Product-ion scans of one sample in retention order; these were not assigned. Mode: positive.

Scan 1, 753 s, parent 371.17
217.1837	8
227.9907	5
240.1417	4
247.0894	4
260.0563	5
264.9147	6
271.3343	5
285.3044	6
288.1949	5
291.0647	7
293.2872	4
300.7940	4
306.2999	7
307.2293	9
310.1701	6
325.2971	27
326.1822	9
327.0157	9
329.2352	6
333.7797	5
335.1605	19
338.8709	7
342.9185	12
343.8822	7
352.2222	37
352.9694	100
353.9997	32
362.2353	6

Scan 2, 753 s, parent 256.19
86.0903	4
95.0303	2
109.0394	4
130.1293	1
131.0145	6
153.0017	11
154.1272	3
161.9467	3
168.1553	4
175.1275	2
180.8746	4
183.9905	4
188.0915	4
192.8647	2
196.0603	5
198.0093	7
200.1283	7
206.7846	3
210.1709	7
211.1018	81
214.1849	11
215.0166	6
219.2354	6
226.2851	7
238.1062	100
239.0508	16
247.2272	16

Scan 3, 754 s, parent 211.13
94.9731	9
98.1371	2
109.0003	5
111.9612	1
121.0147	7
125.9545	1
127.0261	2
133.0733	9
134.0331	4
135.1112	2
136.1183	1
139.0427	2
147.1478	4
148.9619	3
151.0255	15
155.1095	2
165.0359	25
166.1215	3
167.0040	9
168.1128	1
169.1210	22
175.0172	10
178.8756	1
182.0875	3
183.1280	10
183.9705	1
192.9166	100
196.0178	6

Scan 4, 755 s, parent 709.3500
247.1286	4
259.3073	9
326.3785	4
360.8382	14
380.2832	9
384.0586	4
413.1823	27
431.2021	12
457.2774	3
502.1782	13
510.2141	6
533.8544	17
616.5398	36
617.3574	5
620.3029	3
621.3169	7
637.4576	10
646.0724	14
647.4023	9
653.1218	7
654.8672	4
655.4614	3
665.3713	10
665.9667	14
673.3603	5
674.2523	30
691.1945	100

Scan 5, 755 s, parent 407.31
168.1191	4
195.0215	5
246.1320	2
266.7359	2
307.0018	2
308.9124	2
311.2867	2
319.0461	2
321.3891	3
325.3656	2
330.1299	6
343.0873	5
347.2494	5
359.0220	3
361.0787	11
362.3091	10
362.9808	13
364.3868	3
370.9059	7
371.6894	2
374.9824	3
376.3231	2
377.0111	4
378.3228	2
380.0510	4
384.8090	5
389.1106	100
390.1754	15

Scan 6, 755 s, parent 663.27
208.8914	16
230.0878	6
270.1981	5
287.0782	9
415.2400	16
455.0117	11
571.0378	7
573.2307	10
576.7963	19
586.9266	9
590.2496	17
595.2637	8
599.1785	11
604.7266	10
609.1205	8
618.2754	5
619.2219	15
619.7552	18
620.2564	6
627.0497	19
628.2660	41
631.0061	6
632.6147	7
635.3837	21
644.1941	31
645.3180	100
646.0054	20
653.8679	7

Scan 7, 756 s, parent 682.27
252.9044	8
302.1200	7
322.2870	5
347.0843	16
373.2500	2
419.9691	14
430.3333	16
434.9479	15
438.4685	6
456.3001	13
471.3715	5
586.0279	4
590.8942	10
610.9200	7
619.7812	5
621.3381	13
628.2097	4
637.4213	31
639.6180	10
645.2836	11
646.1161	23
647.1542	9
663.7982	22
664.3616	100
665.1064	26
672.4783	24
673.1069	30

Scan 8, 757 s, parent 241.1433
110.9358	3
117.1486	2
123.0377	1
137.0863	2
144.9269	3
149.0074	2
152.9250	1
159.0217	4
164.8887	3
170.2076	1
171.0344	1
177.2186	4
178.0148	4
179.1382	5
179.9076	1
181.0313	16
181.7812	3
183.0146	5
190.9867	1
194.9658	8
197.1352	6
198.9995	8
205.0237	16
209.1709	3
213.1334	21
222.2693	4
223.0983	100
224.2498	1

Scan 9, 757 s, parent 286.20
103.9549	7
110.0271	2
140.0545	12
174.0837	3
187.1093	17
196.1102	10
200.1728	8
200.9143	6
208.0712	10
208.8844	2
213.9573	3
221.9441	3
223.0694	15
224.7545	8
226.2186	15
227.1469	17
229.0065	6
231.2011	6
240.1008	16
241.0989	70
242.1720	5
245.0423	9
245.7783	4
249.9202	11
254.2578	12
258.0791	13
268.2119	100
269.2136	66

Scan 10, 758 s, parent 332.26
138.0907	10
139.0026	8
146.9952	5
152.1810	6
166.1277	67
176.1327	5
194.0599	6
204.1303	5
204.9943	6
223.0444	7
227.0854	6
229.2248	5
240.2633	4
241.2094	7
244.0547	4
245.2538	37
257.0229	5
262.9831	9
269.0915	15
273.0167	6
284.1086	8
286.2000	21
287.1499	14
288.1630	22
296.1923	8
297.1549	4
314.1166	100
315.0807	28

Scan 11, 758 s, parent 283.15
151.1457	2
171.0544	3
181.1042	3
189.0287	2
197.0267	2
198.0209	5
201.0652	2
205.2274	3
210.2005	2
211.0923	4
217.2037	2
223.2283	10
224.1842	3
227.1703	2
235.1292	4
237.1307	7
238.1419	10
238.9502	6
240.2910	7
241.0157	5
246.0669	3
246.9934	10
251.1960	5
253.1121	6
254.8897	4
256.1527	6
265.0007	100
266.1242	5

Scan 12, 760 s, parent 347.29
138.0466	4
156.0920	9
161.9674	2
171.0733	2
174.0678	88
194.2147	4
199.2467	2
214.1462	100
257.9461	3
265.3188	3
271.1680	2
273.0816	3
284.2442	2
285.1241	6
286.2855	4
286.8523	5
288.2711	2
297.0410	3
301.0946	17
301.6829	2
302.3121	7
306.0015	2
311.0527	7
315.2811	20
316.3415	2
318.9321	2
329.0825	47
330.1548	12

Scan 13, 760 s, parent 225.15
69.9895	1
123.0626	2
125.0467	5
139.0585	2
147.1891	3
163.1915	3
165.1922	5
169.0690	3
179.1545	9
183.0738	4
189.0117	3
193.0858	3
194.8334	1
197.1068	8
207.0337	100
208.1488	4
225.1467	12

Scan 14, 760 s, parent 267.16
108.9464	2
146.9512	1
152.9731	1
157.0269	2
162.1644	2
164.9166	2
179.1094	1
184.9994	8
197.0285	8
205.1568	5
207.1192	6
208.1653	2
209.1347	11
209.7934	2
220.9943	19
222.9571	4
225.2292	11
226.1163	3
231.0432	19
235.1873	4
237.2574	3
239.1732	12
249.0710	100
250.0716	5
251.9779	4

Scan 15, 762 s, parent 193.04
82.9486	5
98.9777	4
107.9456	2
109.0277	5
111.9167	1
119.1420	4
122.0350	1
123.0259	2
124.9604	4
133.1707	6
138.0492	2
149.0887	8
150.0465	1
151.1876	13
151.9619	23
156.1454	5
163.1130	1
164.1124	3
165.0623	21
175.1324	100
176.1702	4

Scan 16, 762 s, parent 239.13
92.9197	1
109.1373	4
123.0388	1
124.8841	5
137.1166	2
153.0520	6
161.1924	1
163.0984	2
165.0241	9
175.0691	4
178.8176	4
181.0475	1
183.1828	3
193.0806	7
194.0710	1
195.2122	10
196.0436	1
197.0927	2
203.0189	6
207.0011	1
209.1431	3
210.0016	2
210.8481	4
219.2516	1
221.0392	100
221.9991	4

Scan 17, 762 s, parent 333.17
159.0338	3
166.1855	8
181.9648	2
184.9316	2
217.1790	3
229.2323	2
231.0340	5
235.1272	2
247.0893	3
251.1475	5
253.1244	4
259.2482	3
269.1512	5
271.2698	10
273.0687	7
274.0586	6
287.2097	7
288.1100	20
288.8489	5
297.2766	7
298.9154	2
301.1260	8
303.9552	5
304.8331	5
314.2797	5
315.0928	100
316.0988	5
323.3922	3

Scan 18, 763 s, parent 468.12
270.3090	3
280.0103	14
302.1553	3
322.2123	33
325.3278	3
340.2577	83
341.1671	8
349.7544	3
363.2813	3
385.4040	4
404.1324	4
405.3408	12
406.8933	5
408.2436	6
409.2736	8
421.2690	9
423.1411	17
424.2859	4
429.3152	3
430.9897	8
431.8281	17
432.4765	6
433.2120	15
438.1003	3
448.5311	6
449.1318	54
450.1605	100
451.0176	37

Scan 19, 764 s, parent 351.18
144.8455	2
161.1354	2
163.1353	2
207.0565	3
223.1038	4
244.9469	4
249.0500	2
263.1983	5
264.2315	2
267.0733	3
277.1437	2
288.0761	3
289.1444	2
290.1659	2
291.1485	6
293.0029	5
295.2810	3
304.2473	4
305.0966	14
306.1130	9
307.1658	10
315.1014	9
319.1679	8
321.3465	3
332.0937	9
333.0983	100
334.0138	7
342.3327	8

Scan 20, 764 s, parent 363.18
158.0699	4
182.0871	3
193.1764	3
200.8894	3
236.1938	3
250.2124	4
255.9752	3
277.2878	3
279.2849	4
280.9801	6
284.2869	3
285.0812	2
290.7808	3
301.0765	8
303.2102	3
304.1934	4
316.3715	5
317.3277	21
318.3354	3
321.0532	5
327.1778	15
328.0948	8
331.1210	2
344.3018	26
345.0956	100
346.1877	10
353.7500	7
355.0168	3

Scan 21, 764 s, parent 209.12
97.9974	3
99.0341	4
101.0096	3
108.1270	2
112.8690	2
133.1581	16
135.0467	8
138.9558	9
141.1343	2
146.9446	2
148.9900	8
150.0704	4
151.0726	15
152.9752	28
162.0420	1
163.1090	32
164.0432	6
167.0842	26
167.9579	2
173.1995	3
179.0455	6
179.8333	1
180.9750	10
190.9130	100
192.0164	7

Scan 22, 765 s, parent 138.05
95.9197	100
110.0577	64
119.9876	16
122.9419	12

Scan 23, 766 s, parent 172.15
72.0165	6
72.9755	7
87.8707	1
88.9727	100
89.9852	62
108.9281	2
112.0081	2
113.0855	3
126.0200	4
130.8297	2
137.1551	6
144.0034	3
154.0723	7
154.9463	1

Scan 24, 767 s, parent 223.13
95.0855	2
96.9795	2
126.8686	3
130.8689	2
135.1070	1
137.0094	2
139.1581	2
150.8710	1
152.9195	1
155.0383	2
158.9497	2
162.9692	13
165.0566	1
165.9266	2
167.0358	2
177.1567	14
178.0949	4
180.1723	4
181.0732	5
190.9948	2
194.9657	4
196.1974	1
202.0677	4
205.0636	100
208.9190	1
213.8107	5

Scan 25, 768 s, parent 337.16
142.9495	2
150.9204	2
185.1467	2
194.0944	2
195.0095	4
209.2345	2
219.1206	2
222.9856	3
233.0432	1
240.9768	3
255.1030	5
256.9547	2
258.0721	2
260.9247	2
265.1239	3
272.8407	3
274.2472	4
275.2283	4
277.2263	6
290.2892	4
291.3411	7
292.1654	3
293.1051	8
301.0098	27
304.9593	2
309.1126	1
319.2058	100
319.9438	12

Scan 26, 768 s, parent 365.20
175.1664	2
195.2357	2
205.8291	3
213.1422	5
236.0791	6
248.9561	2
269.1171	5
271.0066	2
283.3398	5
284.9485	2
287.0710	6
301.2026	5
303.3579	10
305.1060	12
311.0832	2
317.2640	4
319.1984	12
320.1493	12
320.9091	4
321.7354	5
322.7562	5
327.3159	3
329.2474	16
338.3413	2
346.2479	9
347.1268	100
348.2198	10
356.9963	2

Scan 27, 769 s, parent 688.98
250.1409	19
448.8724	6
470.7329	11
473.7066	4
495.8679	7
501.3560	4
516.9822	9
528.0481	5
541.2487	6
553.0787	8
559.1658	6
589.2904	9
590.3870	5
591.4719	16
593.9949	12
600.0616	19
606.3342	11
607.0091	12
608.0087	14
624.1116	25
624.7908	6
626.1390	4
629.0862	6
645.1607	5
652.3152	25
653.2578	16
670.1918	86
671.1080	100

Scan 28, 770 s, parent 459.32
264.9646	4
272.2484	3
287.3354	5
294.0621	7
297.0527	4
330.9243	4
338.4204	4
364.9578	8
378.3009	8
386.1609	6
387.0739	5
395.2359	6
397.1403	7
400.0309	6
412.4832	4
413.7947	7
421.1997	4
423.1165	12
424.1277	5
427.1228	12
428.4478	3
429.3023	3
430.9544	8
440.1140	14
441.1126	100
442.1480	42
443.1258	7
449.4319	4

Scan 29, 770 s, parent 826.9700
342.1187	24
371.3333	4
377.8288	36
404.3410	26
465.8365	28
495.5050	23
528.3677	19
533.1047	53
547.7792	11
575.2060	14
628.1667	3
635.7067	23
699.5424	14
736.4691	38
766.5098	48
782.0000	5
782.5242	70
790.0424	70
791.3793	38
796.1235	54
808.4114	100
809.2851	20
817.8386	50

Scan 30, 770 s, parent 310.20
110.0914	4
121.9583	3
127.9796	4
177.0494	2
178.8240	3
195.1495	4
197.2069	2
204.0816	8
220.0304	3
221.0542	1
223.2048	4
226.1941	2
228.8858	2
231.9953	5
234.1940	2
246.1119	2
250.1564	3
264.0833	16
265.0982	24
268.1665	7
274.2661	6
275.3152	6
278.1744	2
280.2032	8
283.2845	9
292.1112	100
293.0485	25
293.9716	11

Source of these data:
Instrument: 7T LTQ FT Ultra, Thermo Fisher Scientific
Sample: run type: pooled QC; method: reverse phase LC, positive ESI, FT-ICR
Study: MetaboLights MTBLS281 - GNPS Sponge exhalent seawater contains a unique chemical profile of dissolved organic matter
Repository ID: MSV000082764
